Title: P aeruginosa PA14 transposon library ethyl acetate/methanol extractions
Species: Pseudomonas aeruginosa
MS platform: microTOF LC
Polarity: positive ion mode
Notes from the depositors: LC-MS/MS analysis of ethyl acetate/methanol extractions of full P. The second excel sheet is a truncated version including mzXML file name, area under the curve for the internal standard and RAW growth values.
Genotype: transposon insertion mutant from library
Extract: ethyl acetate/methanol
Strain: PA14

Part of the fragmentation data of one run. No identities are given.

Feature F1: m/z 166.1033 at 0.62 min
121.090  9.8
120.086  58.3
105.050  15.3
104.061  8.3
103.059  100.0
102.050  5.3
95.053  10.4
93.073  5.5
91.058  13.0
79.059  4.9
77.042  10.0

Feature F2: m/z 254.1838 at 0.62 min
196.120  12.9
195.118  100.0
167.123  31.8
154.072  4.6
125.074  14.1
124.014  5.1
120.085  5.0
110.077  5.2
98.065  10.5
52.052  5.8

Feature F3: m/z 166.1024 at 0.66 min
121.078  4.6
120.087  88.5
119.081  13.9
107.051  5.9
106.048  4.5
105.049  26.4
104.063  7.9
103.059  100.0
102.050  7.4
93.076  12.3
91.059  18.3
79.060  17.5
77.041  17.6

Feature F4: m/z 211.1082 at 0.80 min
197.074  19.6
196.069  24.0
195.109  7.9
184.093  7.9
183.100  42.9
171.118  10.4
168.071  100.0
163.125  6.6
111.075  6.0
110.076  7.3

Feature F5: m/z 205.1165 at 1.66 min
188.078  10.7
170.064  15.6
159.098  12.6
147.066  16.6
146.064  100.0
145.087  9.8
144.085  38.5
143.079  35.8
142.070  25.1
132.084  13.4
118.071  56.4
117.062  16.1
115.058  9.1
95.053  9.9

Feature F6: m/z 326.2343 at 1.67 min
301.133  8.6
291.141  5.8
220.070  6.1
214.132  10.1
213.129  100.0
195.110  9.3
183.161  11.6
172.053  6.1
157.133  9.6
116.074  7.1
98.065  6.8
86.102  8.6
84.964  7.8
70.067  10.1

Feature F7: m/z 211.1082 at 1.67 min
197.071  31.9
196.068  38.6
193.094  7.8
192.077  5.2
184.101  6.7
183.097  24.1
181.079  22.5
169.077  25.9
168.072  100.0
158.021  7.5
155.165  9.1
134.069  8.5
101.035  9.6

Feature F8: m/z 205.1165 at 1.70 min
170.065  15.8
159.093  20.9
147.064  18.6
146.064  100.0
144.084  39.6
143.076  47.6
142.069  33.3
132.084  21.8
130.071  22.8
119.075  13.8
118.070  69.8
117.065  26.0
115.059  29.6
91.058  16.9

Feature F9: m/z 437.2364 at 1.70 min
213.100  9.9
209.173  10.5
207.116  34.2
206.105  9.0
203.105  100.0
189.085  13.5
188.074  10.2
183.154  9.0
174.124  9.3
138.092  10.5
137.080  14.7
136.081  45.3
91.056  9.0
86.102  14.4

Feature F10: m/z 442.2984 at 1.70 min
429.281  7.6
244.143  8.0
233.073  7.4
230.117  100.0
215.141  12.3
213.092  30.3
189.076  9.7
188.074  28.6
185.161  8.4
147.079  16.9
146.064  12.1
133.067  11.9
129.112  7.6
70.071  7.4

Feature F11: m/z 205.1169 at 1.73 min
188.074  13.7
170.062  34.0
159.095  29.8
147.065  17.7
146.064  90.1
144.083  48.3
143.076  61.7
142.069  31.1
132.085  20.8
130.068  41.8
118.070  100.0
117.063  22.3
115.058  39.9
91.058  12.3

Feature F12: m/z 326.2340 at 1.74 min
214.126  5.0
213.127  100.0
190.035  6.8
185.057  4.9
183.151  9.3
182.132  7.0
172.044  12.0
169.089  4.6
167.155  4.7
138.084  4.9
121.050  5.0
116.073  12.7
95.065  4.6
70.072  9.2

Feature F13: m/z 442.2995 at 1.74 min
312.690  4.6
245.098  4.6
244.134  12.8
231.123  9.6
230.116  100.0
229.163  5.1
214.149  5.3
213.093  19.1
206.095  4.6
197.136  5.2
188.072  6.1
185.168  6.0
71.067  4.3
70.068  7.8

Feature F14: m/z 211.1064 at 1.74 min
198.068  4.4
197.076  11.0
196.065  49.4
183.096  52.3
181.081  6.9
168.071  100.0
165.897  4.0
154.079  6.4
146.061  4.6
142.058  5.2
112.085  4.0
94.067  4.0
89.042  5.3
48.017  11.4

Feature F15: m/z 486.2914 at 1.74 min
483.228  11.0
341.186  10.2
281.113  8.2
279.159  8.2
274.146  9.7
256.151  7.3
246.114  11.3
245.120  100.0
243.110  9.1
242.163  8.8
200.082  7.5
148.063  7.1
147.110  8.2
131.126  11.5

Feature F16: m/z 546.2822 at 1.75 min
333.148  12.8
332.147  100.0
331.216  7.3
314.142  6.8
254.145  6.5
252.107  6.9
235.096  13.6
230.122  12.5
215.140  20.8
187.114  22.2
186.102  6.9
185.096  35.5
155.086  8.4
148.070  8.4

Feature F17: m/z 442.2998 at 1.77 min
244.135  6.6
231.119  12.3
230.119  100.0
213.092  32.7
185.166  10.7
86.100  9.5

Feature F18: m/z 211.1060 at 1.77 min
197.067  16.4
196.067  32.8
184.090  5.5
183.095  32.1
181.083  5.9
169.076  9.0
168.071  100.0

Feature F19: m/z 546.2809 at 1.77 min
334.162  9.3
332.150  100.0
314.141  12.4
270.119  11.4
245.079  9.5
236.099  15.4
235.094  44.9
230.119  17.8
217.088  13.7
215.138  16.3
187.110  30.4
185.098  53.9
157.103  24.8
102.063  8.3

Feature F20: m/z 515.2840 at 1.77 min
469.414  4.9
304.145  5.0
303.144  17.1
302.139  100.0
284.140  5.5
256.141  4.9
244.138  6.9
205.082  21.0
186.126  33.3
169.103  6.9
155.084  22.9
148.063  4.7
141.106  8.8
127.091  11.0

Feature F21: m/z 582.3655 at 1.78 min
520.230  9.9
443.125  9.7
368.186  16.6
351.170  16.3
343.233  39.1
337.195  9.7
325.223  15.6
240.135  39.8
216.147  29.7
215.140  100.0
213.118  10.2
169.138  22.0
167.083  14.9
129.104  92.3

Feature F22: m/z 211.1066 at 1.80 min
197.070  8.9
196.067  37.4
183.095  35.1
182.086  5.6
181.078  4.6
169.076  17.7
168.072  100.0
142.054  4.3

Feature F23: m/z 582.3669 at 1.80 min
465.246  19.8
368.198  20.3
351.169  36.0
343.241  18.7
240.134  55.0
225.119  12.2
222.126  15.7
216.150  23.6
215.145  83.4
213.128  13.8
209.136  10.6
195.087  10.6
167.087  11.4
129.103  100.0

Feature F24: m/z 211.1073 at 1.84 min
197.073  6.9
196.068  36.7
184.097  9.1
183.095  33.1
182.088  4.4
169.075  14.2
168.074  100.0

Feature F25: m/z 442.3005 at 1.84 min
244.136  91.2
233.073  14.0
231.120  6.5
230.118  100.0
227.107  12.2
213.094  24.7
212.104  5.3
197.134  4.7
185.167  18.3
183.150  4.3
173.133  19.3
147.081  31.4
133.065  4.5
86.099  7.0

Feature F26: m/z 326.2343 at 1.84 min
217.124  11.8
214.129  11.3
213.128  100.0
212.160  11.5
205.128  7.8
190.033  10.1
180.048  6.8
172.050  8.9
146.036  14.1
120.048  7.5
116.076  9.6
105.020  8.5
84.044  8.0
70.046  9.6

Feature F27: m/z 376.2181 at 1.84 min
312.195  100.0
294.186  18.2
245.103  13.6
241.157  20.2
239.144  35.8
230.156  12.5
229.161  44.6
226.116  10.8
207.068  10.8
183.084  11.1
153.108  19.9
151.096  10.5
136.100  10.5
70.068  13.4

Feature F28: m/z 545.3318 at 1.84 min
527.282  8.8
331.162  29.6
316.192  33.4
298.188  16.4
272.167  10.5
244.140  9.0
231.126  12.2
230.120  67.6
216.147  10.1
215.143  100.0
199.120  9.5
195.078  11.5
154.056  12.6
119.088  20.8

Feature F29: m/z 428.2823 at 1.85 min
320.677  4.1
319.104  4.1
314.181  5.3
245.132  13.3
244.135  100.0
229.118  6.5
227.109  11.1
217.087  5.1
215.153  6.0
157.134  6.4
148.079  5.2
147.080  41.8
130.057  7.3
70.071  4.7

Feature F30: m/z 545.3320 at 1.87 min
331.169  19.5
316.192  20.3
298.184  8.5
287.144  7.8
231.121  21.9
230.119  83.7
216.144  8.8
215.144  100.0
213.093  9.1
199.111  14.6
195.087  20.6
186.090  9.6
181.103  7.2
119.088  32.4

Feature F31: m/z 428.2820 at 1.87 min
245.139  7.0
244.134  100.0
227.111  5.7
217.127  4.2
198.123  5.1
157.137  13.2
147.080  39.0
130.056  4.7
86.098  10.2
70.069  6.0

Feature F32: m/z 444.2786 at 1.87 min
326.173  10.6
244.135  100.0
231.116  12.4
230.118  35.5
227.106  12.9
213.094  15.0
197.131  15.8
185.171  17.3
173.130  13.4
169.137  54.9
147.076  18.9
116.075  16.8
86.097  12.9
70.071  8.9

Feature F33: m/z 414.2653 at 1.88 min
319.195  6.1
245.128  9.2
244.135  100.0
229.164  6.7
227.108  16.7
214.132  11.8
213.131  43.9
199.120  5.2
171.157  11.8
162.094  6.4
147.080  60.4
116.075  5.9
86.100  8.2
70.071  5.4

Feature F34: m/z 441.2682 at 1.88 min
327.170  18.5
244.134  51.3
231.109  37.5
230.119  85.6
227.107  100.0
213.129  25.8
209.092  17.3
201.121  19.9
198.138  16.1
198.078  19.9
197.133  65.7
185.169  29.3
169.138  94.1
147.083  16.1

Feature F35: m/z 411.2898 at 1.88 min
245.130  4.7
244.134  45.8
227.108  10.4
222.122  4.6
214.136  12.5
213.129  100.0
174.100  4.2
171.149  7.2
148.079  4.6
147.083  23.0
143.118  9.6
116.077  7.3
72.086  4.2
70.069  7.7

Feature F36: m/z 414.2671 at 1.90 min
245.137  8.3
244.136  100.0
227.109  12.1
213.129  25.4
147.081  51.4
143.123  9.0
130.054  22.5
86.101  12.9
70.070  9.6

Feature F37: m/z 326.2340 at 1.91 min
306.310  6.8
262.144  6.2
214.128  11.3
213.127  100.0
211.141  8.1
190.040  18.2
177.068  5.7
174.085  5.9
172.049  10.9
146.033  8.8
121.086  5.9
116.077  9.9
86.102  13.2
70.071  7.5

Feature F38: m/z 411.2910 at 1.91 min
316.206  4.5
244.133  80.7
227.100  7.9
214.127  11.2
213.129  100.0
171.155  6.6
147.081  37.2
143.122  7.7
130.055  15.7
116.076  11.6
70.068  6.5

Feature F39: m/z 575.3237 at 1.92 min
430.220  9.5
428.217  100.0
331.165  16.3
313.151  9.8
245.130  30.4
226.123  44.5
217.136  29.9
216.098  14.3
198.122  15.0
195.116  13.0
186.056  8.7
185.053  8.7
120.089  18.2
70.068  12.8

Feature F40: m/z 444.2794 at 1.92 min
364.337  10.7
269.157  9.1
263.115  12.5
245.128  10.0
244.133  100.0
231.105  79.1
230.118  39.4
227.099  13.6
199.109  8.2
185.173  9.4
173.130  9.4
147.081  18.9
129.108  8.5
86.102  8.5

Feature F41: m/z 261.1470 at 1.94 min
207.095  9.6
188.115  18.6
175.059  8.5
155.084  31.6
154.079  22.9
153.071  15.8
147.049  8.5
136.081  30.2
120.085  16.9
119.051  13.8
108.053  15.5
107.053  100.0
98.062  10.2
70.070  29.1

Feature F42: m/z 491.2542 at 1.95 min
341.186  17.8
263.081  13.7
246.045  9.3
245.127  13.5
244.133  35.9
230.159  12.7
229.159  100.0
227.110  7.8
217.120  8.3
199.075  13.0
182.050  48.5
171.076  16.1
147.087  8.0
120.083  9.2

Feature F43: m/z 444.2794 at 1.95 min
263.117  6.9
244.135  100.0
231.101  14.8
227.107  14.5
213.135  5.9
195.128  6.2
186.177  5.7
181.106  5.0
173.133  23.8
147.080  40.5
130.057  7.7
88.059  4.5
86.099  9.8
70.071  8.4

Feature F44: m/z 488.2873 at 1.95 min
341.188  22.7
263.068  6.2
245.134  7.0
244.134  39.5
229.160  100.0
217.137  32.3
206.059  6.0
186.090  5.7
183.155  6.0
182.049  26.1
176.039  6.9
171.081  11.6
147.085  11.6
120.083  11.1

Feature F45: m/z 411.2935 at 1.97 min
214.130  6.9
213.129  100.0
171.153  12.1
116.076  10.7
70.069  5.5

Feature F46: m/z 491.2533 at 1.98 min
341.179  35.1
263.072  26.1
251.110  16.7
245.122  22.1
244.138  22.1
230.162  17.2
229.160  100.0
226.142  15.2
218.147  17.8
217.134  28.7
182.053  62.6
181.105  16.1
171.083  23.3
154.056  21.3

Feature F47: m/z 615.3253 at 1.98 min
466.226  6.0
369.180  16.0
358.139  4.5
351.175  10.0
323.178  5.2
286.145  6.8
249.114  4.9
248.121  12.0
247.116  100.0
240.141  8.7
222.138  5.5
209.099  6.6
181.102  5.8
129.107  7.4

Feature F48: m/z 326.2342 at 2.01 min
292.153  5.5
241.127  5.0
229.164  9.8
214.127  9.5
213.126  100.0
211.089  4.3
199.110  4.9
190.039  6.9
183.154  15.2
163.068  4.3
146.032  8.4
127.063  4.4
116.079  6.5
70.069  16.2

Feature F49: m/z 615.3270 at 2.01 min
466.235  15.7
369.175  31.6
368.159  28.9
358.136  21.3
351.170  30.2
258.110  41.5
247.117  100.0
241.087  28.6
240.136  14.8
229.158  19.0
222.127  19.6
190.103  14.8
181.098  21.9
129.102  16.8

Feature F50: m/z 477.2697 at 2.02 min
378.130  11.2
356.159  7.4
312.206  10.4
249.092  42.5
230.162  10.9
229.158  100.0
217.126  11.5
214.058  26.7
168.070  8.5
157.101  12.7
151.067  31.6
150.057  31.3
84.050  7.9
74.064  7.1

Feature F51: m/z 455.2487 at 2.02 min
358.194  9.9
325.166  12.4
323.158  10.3
293.156  8.2
245.119  26.5
235.078  8.0
229.162  15.7
216.139  8.0
215.144  100.0
209.103  10.1
197.130  13.6
195.083  8.5
169.142  22.8
125.074  8.0

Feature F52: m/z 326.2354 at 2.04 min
215.147  5.3
214.129  18.7
213.127  100.0
185.173  5.2
183.152  9.2
116.077  16.8
86.100  17.7
70.070  7.6

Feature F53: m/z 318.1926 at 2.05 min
301.179  17.2
300.179  100.0
255.105  14.7
244.173  41.7
227.125  60.4
182.104  13.2
181.103  24.2
173.132  16.3
160.081  20.6
159.097  13.5
153.110  49.1
147.118  13.5
130.092  25.5
120.085  33.1

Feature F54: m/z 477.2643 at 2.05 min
379.127  13.9
378.131  100.0
249.097  17.2
245.078  15.1
237.126  74.9
229.158  47.7
221.102  14.2
215.140  20.5
181.099  16.3
170.144  15.1
157.104  14.2
152.029  12.4
150.057  31.1
84.038  11.5

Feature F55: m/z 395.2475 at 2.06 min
357.327  10.8
266.130  100.0
249.108  32.2
235.119  14.5
227.104  11.8
217.123  31.9
208.114  19.4
176.081  13.5
167.104  10.6
155.096  37.6
138.069  13.3
110.075  28.7
86.098  12.5
70.071  21.6

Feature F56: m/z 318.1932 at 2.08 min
301.179  39.3
300.176  100.0
255.117  24.0
245.173  12.2
244.170  23.0
227.127  49.9
217.141  21.6
187.127  12.5
181.099  29.6
153.107  27.9
147.115  11.0
130.069  18.8
125.077  17.6
120.085  15.6

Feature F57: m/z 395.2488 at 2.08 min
363.178  18.6
339.205  10.9
328.151  12.4
322.186  9.9
267.132  18.9
266.131  100.0
249.104  21.8
221.104  13.9
217.125  40.0
209.096  9.9
156.104  14.3
155.099  59.6
110.075  57.2
70.071  17.3

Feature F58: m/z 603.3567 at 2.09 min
407.197  5.8
360.200  8.9
261.126  4.4
245.139  8.2
244.135  100.0
233.137  8.0
227.104  7.8
197.133  9.7
169.140  11.5
147.080  15.0

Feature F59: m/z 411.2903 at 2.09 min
312.184  6.1
300.669  4.4
290.132  4.4
287.055  4.9
214.127  12.0
213.129  100.0
212.092  4.7
197.136  5.7
195.119  7.2
182.104  6.0
171.153  17.1
116.076  6.8
84.079  4.7
70.071  4.2

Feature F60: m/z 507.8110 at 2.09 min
476.263  17.9
474.222  45.5
363.176  35.2
346.159  19.4
345.175  36.7
314.175  70.9
286.149  15.8
266.130  46.1
246.129  24.5
233.126  20.3
217.121  100.0
176.090  18.5
110.074  25.1
70.073  20.6

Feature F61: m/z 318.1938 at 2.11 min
302.182  13.2
301.177  30.4
300.176  100.0
255.118  18.8
244.172  21.7
227.120  40.5
226.152  10.9
217.141  15.9
182.104  16.3
181.102  10.9
165.079  11.6
130.071  19.4
110.077  10.3
102.094  10.1

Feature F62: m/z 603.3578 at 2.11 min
407.196  6.0
245.134  6.9
244.135  100.0
233.133  4.1
227.107  5.8
197.133  11.8
169.137  7.7
147.081  11.3

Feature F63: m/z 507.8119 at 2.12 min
491.247  16.9
475.226  12.6
474.218  33.4
473.230  13.4
363.179  30.9
346.157  26.2
345.174  15.0
314.179  53.9
266.127  27.7
237.122  18.7
217.124  100.0
208.116  27.1
191.088  15.5
110.077  28.2

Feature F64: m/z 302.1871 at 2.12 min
244.135  47.9
233.136  67.2
216.107  17.4
197.133  34.4
181.099  24.6
169.137  100.0
156.056  16.1
151.127  21.0
137.080  16.7
136.080  55.8
130.055  48.9
98.065  18.7
84.050  43.3
70.068  41.0

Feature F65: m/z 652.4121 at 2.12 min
634.358  9.8
436.257  9.8
391.233  7.7
339.206  18.3
322.184  15.5
321.197  12.9
315.177  19.3
314.175  100.0
276.180  8.2
217.123  23.3
211.153  10.5
209.095  7.1
208.111  20.3
180.123  6.5

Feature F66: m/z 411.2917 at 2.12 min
214.131  4.1
213.127  100.0
177.074  4.1
171.153  18.6
136.074  4.7
116.075  13.4
70.066  7.2

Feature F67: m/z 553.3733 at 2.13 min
353.398  4.1
343.201  4.8
327.176  5.9
292.208  4.6
245.138  20.0
244.134  100.0
229.160  11.9
227.109  5.4
212.109  13.8
211.149  22.9
184.115  6.4
183.152  7.5
147.079  20.4
86.102  6.4

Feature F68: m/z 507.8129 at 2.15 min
491.247  14.9
474.214  30.5
473.221  14.7
363.179  52.0
346.162  18.2
345.174  18.0
314.175  60.9
266.129  35.0
237.122  18.6
235.123  17.9
217.124  100.0
191.087  29.5
155.097  22.1
110.076  34.0

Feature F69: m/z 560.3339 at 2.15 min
344.192  4.1
330.202  5.4
232.102  4.9
231.102  54.8
218.125  6.3
217.124  100.0
203.107  38.9
70.070  4.2

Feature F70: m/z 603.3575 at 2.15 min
504.243  5.8
407.197  11.0
360.194  8.5
261.133  7.6
245.136  13.1
244.136  100.0
233.134  18.9
227.112  4.9
217.120  6.1
198.135  7.5
197.135  23.1
169.135  13.8
147.079  14.3
136.084  10.3

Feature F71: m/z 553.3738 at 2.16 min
327.174  9.0
310.211  4.3
245.134  9.2
244.135  100.0
229.156  5.4
227.109  4.2
212.111  24.5
211.148  19.2
201.129  5.7
183.154  9.2
147.081  12.0
126.059  4.0
86.102  5.7
70.070  5.2

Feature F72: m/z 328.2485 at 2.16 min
322.184  7.4
303.194  7.8
230.165  14.6
229.161  100.0
216.146  10.2
215.142  17.9
213.127  27.7
208.109  11.5
193.039  8.5
183.154  13.7
172.045  13.9
146.036  15.0
86.102  17.4
70.070  49.9

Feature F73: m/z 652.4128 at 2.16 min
635.363  9.7
339.211  21.5
322.179  11.7
321.203  7.9
315.175  14.7
314.176  100.0
276.177  16.1
218.121  10.7
217.125  23.3
213.128  6.9
209.098  10.7
208.114  22.1
207.104  7.3
181.105  12.5

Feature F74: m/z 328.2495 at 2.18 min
321.211  8.0
296.180  7.9
230.159  8.6
229.159  100.0
216.144  9.6
215.149  19.5
213.129  14.4
211.148  8.0
208.114  6.9
183.150  9.2
116.076  19.5
86.103  9.2
72.087  13.9
70.068  15.7

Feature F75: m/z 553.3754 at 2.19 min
343.204  6.6
310.219  6.9
245.138  5.5
244.135  100.0
227.105  6.9
211.146  23.9
183.153  11.3
147.082  18.1

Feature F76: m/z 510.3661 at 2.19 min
473.236  5.8
364.174  4.2
345.169  7.6
314.173  6.3
235.127  9.3
217.121  13.8
214.132  8.6
213.129  100.0
199.148  20.3
197.132  7.8
171.152  23.1
155.094  5.3
72.085  4.8

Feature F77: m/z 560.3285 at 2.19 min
360.196  33.5
316.173  11.5
315.164  13.8
279.134  10.9
263.144  26.9
245.118  100.0
244.134  27.2
231.103  52.1
217.122  81.9
213.165  12.3
213.093  13.2
203.105  27.2
191.115  12.6
169.103  22.4

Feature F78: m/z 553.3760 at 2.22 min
245.137  8.3
244.135  100.0
227.104  4.9
211.148  18.7
183.155  9.8
147.081  16.4

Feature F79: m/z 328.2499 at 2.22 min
230.168  6.0
229.159  11.1
216.143  10.6
215.144  100.0
211.148  6.4
184.165  5.8
183.159  11.5
169.136  6.8
86.101  14.1
70.070  24.5

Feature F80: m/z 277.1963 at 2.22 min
264.211  15.3
245.142  13.9
244.134  14.4
227.110  13.1
211.151  100.0
191.159  13.6
183.154  53.7
169.141  57.5
165.143  18.5
130.054  21.3
102.056  12.5
100.080  15.0
84.050  16.9
70.070  62.9

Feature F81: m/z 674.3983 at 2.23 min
554.327  13.3
553.353  21.2
310.227  15.0
245.132  26.6
244.133  100.0
233.133  19.1
217.129  17.7
213.128  18.1
211.150  41.7
173.133  12.6
171.101  16.0
157.061  12.6
147.073  19.5
141.104  14.3

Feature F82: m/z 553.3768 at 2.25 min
310.215  4.1
245.135  8.9
244.135  100.0
227.107  4.1
211.149  19.6
183.153  11.7
147.081  14.1

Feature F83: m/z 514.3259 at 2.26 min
416.226  25.4
415.222  83.7
383.201  16.8
302.146  14.4
285.135  31.4
284.131  100.0
261.145  16.8
243.137  38.7
229.156  15.6
197.134  38.8
187.077  19.7
169.139  34.7
159.084  14.4
155.086  83.0

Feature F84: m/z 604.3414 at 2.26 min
490.248  20.0
489.237  42.6
441.242  31.8
360.196  52.1
342.188  16.3
326.177  82.3
261.129  90.5
245.117  24.0
233.132  49.2
229.129  20.4
227.107  100.0
197.132  53.5
169.137  61.5
136.083  24.3

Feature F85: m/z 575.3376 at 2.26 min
447.269  18.4
429.219  23.9
428.218  100.0
331.166  68.9
323.178  14.3
295.179  13.0
245.132  38.2
234.110  25.9
226.125  38.1
217.133  74.6
211.144  15.6
198.126  12.9
126.060  17.1
120.085  27.9

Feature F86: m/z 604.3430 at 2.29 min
489.240  58.4
461.246  24.3
441.237  35.0
360.196  56.4
327.183  19.1
326.177  98.7
262.131  18.0
261.130  100.0
233.134  57.8
227.109  87.7
197.134  61.0
169.139  83.8
136.080  65.2
116.076  21.4

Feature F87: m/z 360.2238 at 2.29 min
312.198  6.2
263.144  9.4
230.161  12.1
229.161  100.0
217.139  32.9
213.129  6.7
183.150  7.1
181.099  10.2
129.105  8.3
120.088  9.7
116.075  6.9
104.056  12.5
86.102  7.0
70.069  10.6

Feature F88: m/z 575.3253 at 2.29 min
429.223  15.7
428.219  100.0
331.167  39.3
323.174  12.9
245.131  66.8
244.134  15.0
234.117  35.4
226.125  54.3
217.137  99.7
216.100  12.1
198.131  15.3
195.113  16.8
120.085  31.1
70.071  32.9

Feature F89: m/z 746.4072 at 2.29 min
683.376  17.5
682.359  55.4
503.199  18.7
488.298  11.4
411.202  14.7
259.081  45.3
245.139  32.6
244.171  100.0
229.164  14.6
227.142  15.4
226.156  19.7
217.138  90.4
167.084  15.7
129.105  19.3

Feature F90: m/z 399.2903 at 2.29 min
386.894  4.2
230.164  7.6
229.161  100.0
217.120  5.2
183.155  12.0
143.122  12.1
70.068  5.6

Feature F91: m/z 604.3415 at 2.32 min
489.238  58.2
461.247  19.3
441.249  30.2
360.196  41.1
342.183  20.3
326.176  96.4
262.132  21.5
261.129  93.9
233.135  52.6
227.107  100.0
197.136  80.2
169.139  44.4
136.082  21.0
70.071  16.9
